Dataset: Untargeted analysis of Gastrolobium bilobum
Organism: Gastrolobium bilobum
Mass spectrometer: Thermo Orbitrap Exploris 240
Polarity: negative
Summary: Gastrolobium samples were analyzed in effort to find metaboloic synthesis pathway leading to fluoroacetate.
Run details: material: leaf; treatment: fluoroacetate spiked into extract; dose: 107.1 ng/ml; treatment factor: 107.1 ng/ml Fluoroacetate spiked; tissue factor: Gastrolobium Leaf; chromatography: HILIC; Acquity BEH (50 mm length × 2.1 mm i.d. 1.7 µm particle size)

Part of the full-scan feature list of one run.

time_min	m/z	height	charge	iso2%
0.17	419.2035	8.6e4	-	-
0.17	409.2231	7.4e4	-	-
0.17	194.0823	7.1e4	-	-
0.17	606.3407	6.8e4	-	-
0.17	317.2122	6.7e4	-	-
0.17	177.0958	5.0e4	-	-
0.17	461.3237	5.0e4	-	-
0.17	397.3073	4.9e5	1	-
0.17	443.3128	4.7e5	1	-
0.17	277.1445	4.4e5	1	-
0.17	395.2916	3.9e5	1	-
0.17	398.3276	3.8e5	-	-
0.17	564.0062	2.6e5	1	49
0.17	355.1764	2.4e5	-	-
0.17	377.1969	1.9e5	-	-
0.17	341.1970	1.8e5	-	-
0.17	280.1191	1.5e5	-	-
0.17	386.2823	1.4e5	-	-
0.17	396.3120	1.2e5	-	-
0.17	165.0191	1.1e5	-	-
0.17	395.2076	1.0e5	-	-
0.17	308.1504	1.0e5	-	-
0.17	309.2071	1.0e5	-	-
0.17	297.2435	9.1e4	-	-
0.17	271.0824	8.9e4	-	-
0.17	446.2219	8.4e4	-	-
0.17	261.9508	8.1e4	-	-
0.17	397.2054	7.3e4	-	-
0.17	301.1115	7.1e4	-	-
0.17	364.2858	7.0e4	-	-
0.17	158.9755	6.7e4	-	-
0.17	273.0979	6.4e4	-	-
0.17	457.2256	6.2e4	-	-
0.17	184.9843	5.4e4	-	-
0.17	315.8931	5.3e4	-	-
0.17	430.3175	5.6e5	-	-
0.17	259.9549	4.0e5	-	-
0.17	433.2843	3.3e5	1	37
0.17	427.2816	2.9e5	1	-
0.17	325.1659	2.7e5	1	28
0.17	353.1608	2.0e5	-	-
0.17	413.3021	1.8e5	1	-
0.17	458.2879	1.7e5	-	-
0.17	171.0663	1.1e5	-	-
0.17	195.1026	1.0e5	-	-
0.17	441.2976	9.7e4	-	-
0.17	239.9030	9.3e4	-	-
0.17	376.2622	9.0e4	-	-
0.17	179.0463	8.1e4	-	-
0.17	280.1555	7.6e4	-	-
0.17	387.2869	6.5e4	-	-
0.17	380.2808	5.8e4	-	-
0.17	251.1288	5.0e4	-	-
0.17	371.1709	4.5e4	-	-
0.18	299.2593	4.8e5	1	-
0.18	418.2730	3.0e5	1	-
0.18	293.1509	1.6e5	-	-
0.18	420.2888	1.6e5	-	-
0.18	152.0353	1.4e5	-	-
0.18	432.2714	1.3e5	-	-
0.18	169.8340	1.2e5	-	-
0.18	439.3063	8.9e4	-	-
0.18	311.1866	7.1e4	-	-
0.18	422.2861	7.1e4	-	-
0.18	323.2230	7.0e4	-	-
0.18	444.2968	6.5e4	-	-
0.18	426.2863	4.9e4	-	-
0.18	347.2440	4.5e4	-	-
0.18	234.0256	4.4e4	-	-
0.18	311.2228	3.2e5	1	-
0.18	165.0305	2.7e5	-	-
0.18	384.2152	2.4e5	1	-
0.18	281.1394	2.0e5	-	-
0.18	403.2815	1.8e5	-	-
0.18	220.0979	1.5e5	-	-
0.18	385.2347	1.2e5	-	-
0.18	297.2071	1.0e5	-	-
0.18	455.2631	9.5e4	-	-
0.18	395.1756	7.1e4	-	-
0.18	297.1706	6.7e4	-	-
0.18	302.0883	6.2e4	-	-
0.18	207.8367	6.0e4	-	-
0.18	251.1653	5.8e4	-	-
0.18	168.0302	5.0e4	-	-
0.18	416.1557	4.9e4	-	-
0.18	457.2923	4.8e4	-	-
0.18	199.0069	4.5e4	-	-
0.18	400.2096	4.4e4	-	-
0.18	473.2827	5.6e5	1	-
0.18	138.0197	5.0e5	-	-
0.18	295.1551	4.6e5	1	-
0.18	501.2689	4.6e5	1	-
0.18	311.1503	3.9e5	-	-
0.18	238.0721	2.6e5	-	-
0.18	421.1414	2.1e5	-	-
0.18	283.1915	2.1e5	-	-
0.18	394.2197	1.6e5	-	-
0.18	518.2593	1.5e5	-	-
0.18	325.2022	1.2e5	-	-
0.18	341.1607	1.2e5	-	-
0.18	491.2406	1.1e5	-	-
0.18	385.2959	1.1e5	-	-
0.18	417.2606	1.0e5	-	-
0.18	295.1916	8.8e4	-	-
0.18	311.1138	7.8e4	-	-
0.18	371.1532	6.5e4	-	-
0.18	197.0203	6.4e4	-	-
0.18	242.9461	6.2e4	-	-
0.18	423.1388	5.3e4	-	-
0.18	307.1552	5.3e4	-	-
0.18	323.1503	5.0e4	-	-
0.18	354.1643	4.5e4	-	-
0.18	271.2280	3.2e5	1	-
0.18	403.2081	2.8e5	-	-
0.18	377.2295	1.6e5	-	-
0.18	327.1814	1.0e5	-	-
0.18	281.1759	9.5e4	-	-
0.18	249.9423	9.0e4	-	-
0.18	405.2051	8.6e4	-	-
0.18	313.1657	8.6e4	-	-
0.18	321.1393	8.0e4	-	-
0.18	327.1452	7.6e4	-	-
0.18	376.1879	7.6e4	-	-
0.18	443.2765	7.3e4	-	-
0.18	487.2485	7.3e4	-	-
0.18	169.0506	7.0e4	-	-
0.18	425.3274	6.3e4	-	-
0.18	391.2002	6.0e4	-	-
0.18	297.1346	5.6e4	-	-
0.18	325.1294	5.6e4	-	-
0.18	419.3015	4.8e4	-	-
0.18	197.0821	4.5e4	-	-
0.18	430.2270	5.3e5	1	-
0.18	240.1606	3.9e5	-	-
0.18	309.1709	3.1e5	1	-
0.18	418.2198	2.9e5	1	-
0.18	446.3124	2.7e5	-	-
0.18	432.3333	2.6e5	-	-
0.18	248.0014	2.5e5	-	-
0.18	121.0295	2.3e5	-	-
0.18	310.9972	2.2e5	-	-
0.18	499.1715	1.7e5	-	-
0.18	241.1445	1.6e5	-	-
0.18	255.1601	1.5e5	-	-
0.18	267.0663	1.4e5	-	-
0.18	179.0098	1.3e5	-	-
0.18	401.2298	9.6e4	-	-
0.18	249.9982	9.6e4	-	-
0.18	401.2660	8.9e4	-	-
0.18	434.2147	8.7e4	-	-
0.18	591.2616	8.4e4	-	-
0.18	267.1602	7.9e4	-	-
0.18	283.1552	5.7e4	-	-
0.18	384.2760	4.8e4	-	-
0.18	267.9528	4.8e4	-	-
0.18	225.0768	4.5e4	-	-
0.18	303.1451	4.4e4	-	-
0.19	476.2978	5.0e5	1	-
0.19	320.1828	4.3e5	1	-
0.19	274.1773	4.2e5	1	-
0.19	433.3281	3.6e5	1	-
0.19	299.1499	2.7e5	-	-
0.19	449.3241	2.6e5	1	-
0.19	416.3383	2.6e5	1	-
0.19	200.1041	2.3e5	-	-
0.19	209.1547	2.2e5	-	-
0.19	310.1540	1.7e5	-	-
0.19	406.3094	1.2e5	-	-
0.19	449.2793	1.0e5	-	-
0.19	313.0723	9.0e4	-	-
0.19	422.3039	8.7e4	-	-
0.19	241.0389	8.1e4	-	-
0.19	199.0613	8.0e4	-	-
0.19	451.2760	7.5e4	-	-
0.19	312.1525	7.0e4	-	-
0.19	245.0666	5.6e4	-	-
0.19	247.1189	4.8e4	-	-
0.19	447.3073	5.7e5	1	-
0.19	219.0986	5.3e5	-	-
0.19	165.0557	4.5e5	1	-
0.19	463.3027	4.2e5	1	-
0.19	99.0199	2.8e5	-	-
0.19	356.1713	1.6e5	-	-
0.19	436.2831	1.2e5	-	-
0.19	287.0444	9.5e4	-	-
0.19	492.2929	7.8e4	-	-
0.19	287.0860	7.4e4	-	-
0.19	259.1187	7.4e4	-	-
0.19	327.1604	6.6e4	-	-
0.19	314.2420	4.6e4	-	-
0.19	271.1187	4.5e4	-	-
0.19	254.1397	1.4e5	-	-
0.19	421.2261	9.9e4	-	-
0.19	231.0511	8.1e4	-	-
0.19	229.1809	8.0e4	-	-
0.19	196.9584	5.1e4	-	-
0.19	329.1523	4.8e4	-	-
0.19	466.1719	2.0e5	-	-
0.19	483.1619	1.5e5	-	-
0.19	439.1904	1.3e5	-	-
0.19	407.2529	1.1e5	-	-
0.19	407.1690	9.1e4	-	-
0.19	167.8367	8.7e4	-	-
0.19	485.1957	6.7e4	-	-
0.19	427.3429	5.6e4	-	-
0.20	307.1949	2.9e5	1	-
0.20	453.2586	2.7e5	1	-
0.20	186.9199	1.8e5	-	-
0.20	321.2107	1.2e5	-	-
0.20	458.2396	8.4e4	-	-
0.20	345.2028	5.1e4	-	-
0.20	291.1602	5.0e4	-	-
0.20	341.2331	4.8e4	-	-
0.20	262.1448	4.4e4	-	-
0.20	313.2022	4.7e5	-	-
0.20	331.1875	4.2e5	1	-
0.20	249.1497	3.3e5	1	-
0.20	502.0902	3.2e5	1	-
0.20	183.0047	3.0e5	-	-
0.20	135.9710	2.9e5	-	-
0.20	500.0922	2.8e5	1	-
0.20	227.1290	2.6e5	-	-
0.20	313.2385	2.4e5	-	-
0.20	303.1562	1.6e5	-	-
0.20	382.1849	1.6e5	-	-
0.20	475.0712	1.4e5	-	-
0.20	473.0739	1.0e5	-	-
0.20	333.1669	1.0e5	-	-
0.20	304.1687	9.1e4	-	-
0.20	320.1460	8.0e4	-	-
0.20	475.1972	7.6e4	-	-
0.20	195.0662	7.4e4	-	-
0.20	284.1139	7.0e4	-	-
0.20	477.2814	6.4e4	-	-
0.20	456.1435	6.0e4	-	-
0.20	301.1041	5.9e4	-	-
0.20	302.1974	5.4e4	-	-
0.20	174.9262	5.4e4	-	-
0.20	171.0299	4.7e4	-	-
0.20	112.9373	4.5e4	-	-
0.20	439.1538	4.4e4	-	-
0.20	90.9998	3.5e5	-	-
0.20	337.2053	2.4e5	-	-
0.20	378.2502	2.4e5	-	-
0.20	495.2564	2.1e5	1	25
0.20	351.2203	1.4e5	-	-
0.20	239.0561	1.3e5	-	-
0.20	211.0105	7.9e4	-	-
0.20	259.1551	5.9e4	-	-
0.20	397.2056	4.4e4	-	-
0.20	153.0193	5.6e5	-	-
0.20	299.2228	3.6e5	1	-
0.20	216.0989	3.4e5	-	-
0.20	279.0946	3.4e5	-	-
0.20	51.0315	1.3e5	-	-
0.20	527.2674	8.6e4	-	-
0.20	330.0919	8.1e4	-	-
0.20	270.0733	6.9e4	-	-
0.20	573.2733	5.9e4	-	-
0.20	435.2715	5.4e4	-	-
0.20	227.0541	5.2e4	-	-
0.20	99.0088	4.5e4	-	-
0.21	279.1635	3.1e5	1	-
0.21	314.0130	3.0e5	-	-
0.21	134.8946	1.5e5	-	-
0.21	323.1898	1.4e5	-	-
0.21	235.9968	1.2e5	-	-
0.21	155.8741	1.2e5	-	-
0.21	200.0200	1.1e5	-	-
0.21	207.0774	1.1e5	-	-
0.21	345.1321	1.0e5	-	-
0.21	393.1971	7.0e4	-	-
0.21	312.1240	6.9e4	-	-
0.21	377.0696	6.4e4	-	-
0.21	388.1613	4.9e4	-	-
0.21	423.0749	4.4e4	-	-
0.21	299.1865	3.6e5	1	-
0.21	254.1763	2.3e5	-	-
0.21	57.9757	2.3e5	-	-
0.21	158.9250	2.2e5	-	-
0.21	449.3233	1.5e5	1	-
0.21	332.0220	1.3e5	-	-
0.21	420.2353	1.1e5	-	-
0.21	395.2469	1.1e5	-	-
0.21	225.1132	1.1e5	-	-
0.21	314.2057	1.0e5	-	-
0.21	157.8720	7.3e4	-	-
0.21	91.0111	4.5e4	-	-
0.21	415.1792	4.4e4	-	-
0.21	225.0170	3.2e5	-	-
0.21	381.2316	1.6e5	-	-
0.21	472.2488	3.2e5	1	-
0.21	211.0612	3.1e5	-	-
0.21	250.0058	3.1e5	-	-
0.21	213.1132	1.1e5	-	-
0.21	455.2586	1.1e5	-	-
0.21	252.0027	9.6e4	-	-
0.21	409.2529	8.4e4	-	-
0.21	367.2160	6.8e4	-	-
0.21	445.2299	5.0e4	-	-
0.22	285.1706	8.6e4	-	-
0.22	182.0095	6.8e4	-	-
0.22	315.0516	6.8e4	-	-
0.22	499.3276	6.4e4	-	-
0.22	281.1759	5.3e4	-	-
0.22	219.9501	4.7e4	-	-
0.22	180.0666	4.6e4	-	-
0.22	329.2336	4.2e5	1	-
0.22	267.1603	4.0e5	1	-
0.22	308.1213	1.6e5	-	-
0.22	207.9186	1.2e5	-	-
0.22	270.2074	1.1e5	-	-
0.22	201.1497	1.1e5	-	-
0.22	254.1400	6.4e4	-	-
0.22	392.2291	5.6e4	-	-
0.22	497.3123	5.6e4	-	-
0.22	146.9659	5.1e5	-	-
0.22	141.0921	1.7e5	-	-
0.22	115.0149	1.7e5	-	-
0.22	199.0976	1.4e5	-	-
0.22	353.2004	8.8e4	-	-
0.22	159.0663	8.7e4	-	-
0.22	113.0244	7.0e4	-	-
0.22	424.1197	6.6e4	-	-
0.22	231.0874	6.1e4	-	-
0.22	238.0721	5.6e4	-	-
0.22	136.8917	5.3e4	-	-
0.22	406.2083	4.9e4	-	-
0.22	211.0976	4.2e5	1	-
0.22	404.1927	3.7e5	1	-
0.22	349.2095	2.2e5	-	-
0.22	327.2178	2.0e5	1	-
0.22	366.1995	1.9e5	-	-
0.22	455.1898	1.4e5	-	-
0.22	169.8340	1.1e5	-	-
0.22	474.2342	1.1e5	-	-
0.22	425.2579	7.9e4	-	-
0.22	198.0889	7.6e4	-	-
0.22	274.0933	6.1e4	-	-
0.22	441.1220	5.7e4	-	-
0.22	155.8657	5.6e4	-	-
0.22	390.2129	4.5e4	-	-
0.23	253.1445	5.8e5	1	-
0.23	171.1027	2.6e5	-	-
0.23	306.1195	2.3e5	-	-
0.23	256.1917	1.3e5	-	-
0.23	287.2228	1.2e5	-	-
0.23	213.8795	8.6e4	-	-
0.23	293.1756	8.5e4	-	-
0.23	153.8686	7.9e4	-	-
0.23	392.1563	6.8e4	-	-
0.23	362.1716	6.4e4	-	-
0.23	363.1785	5.8e4	-	-
0.23	319.1513	5.7e4	-	-
0.23	291.1237	5.2e4	-	-
0.23	316.9095	4.6e4	-	-
0.23	256.1555	4.6e5	1	-
0.23	173.9262	2.7e5	-	-
0.23	329.1608	2.6e5	1	-
0.23	297.1344	2.2e5	-	-
0.23	282.1710	6.6e4	-	-
0.23	183.0663	6.2e4	-	-
0.23	411.2423	5.5e4	-	-
0.23	469.2832	5.1e4	-	-
0.23	250.1447	4.4e4	-	-
0.23	112.9877	1.6e5	-	-
0.23	129.9364	1.2e5	-	-
0.23	427.1606	1.2e5	-	-
0.23	359.0987	9.3e4	-	-
0.23	231.9921	6.5e4	-	-
0.23	213.0152	5.5e4	-	-
0.23	85.0295	4.8e4	-	-
0.23	91.0243	4.5e4	-	-
0.23	277.1445	5.5e5	-	-
0.23	129.0193	4.5e5	-	-
0.23	336.9990	4.4e5	-	-
0.23	167.0020	2.8e5	-	-
0.23	278.1535	1.7e5	-	-
0.23	310.1635	1.2e5	-	-
0.23	251.1271	1.1e5	-	-
0.23	306.1346	1.1e5	-	-
0.23	388.1058	7.4e4	-	-
0.23	99.0088	6.4e4	-	-
0.23	235.0976	6.2e4	-	-
0.23	280.1499	6.0e4	-	-
0.23	212.0565	6.0e4	-	-
0.23	220.0550	5.5e4	-	-
0.23	263.0407	5.0e4	-	-
0.23	345.0827	4.5e4	-	-
0.24	313.1653	1.8e5	1	-
0.24	327.1808	1.8e5	1	-
0.24	342.1013	1.6e5	-	-
0.24	159.1026	1.2e5	-	-
0.24	338.9162	1.2e5	-	-
0.24	166.8970	1.1e5	-	-
0.24	253.1083	1.0e5	-	-
0.24	323.1823	5.1e5	1	-
0.24	272.1867	2.2e5	-	-
0.24	296.1635	1.5e5	-	-
0.24	171.8315	6.3e4	-	-
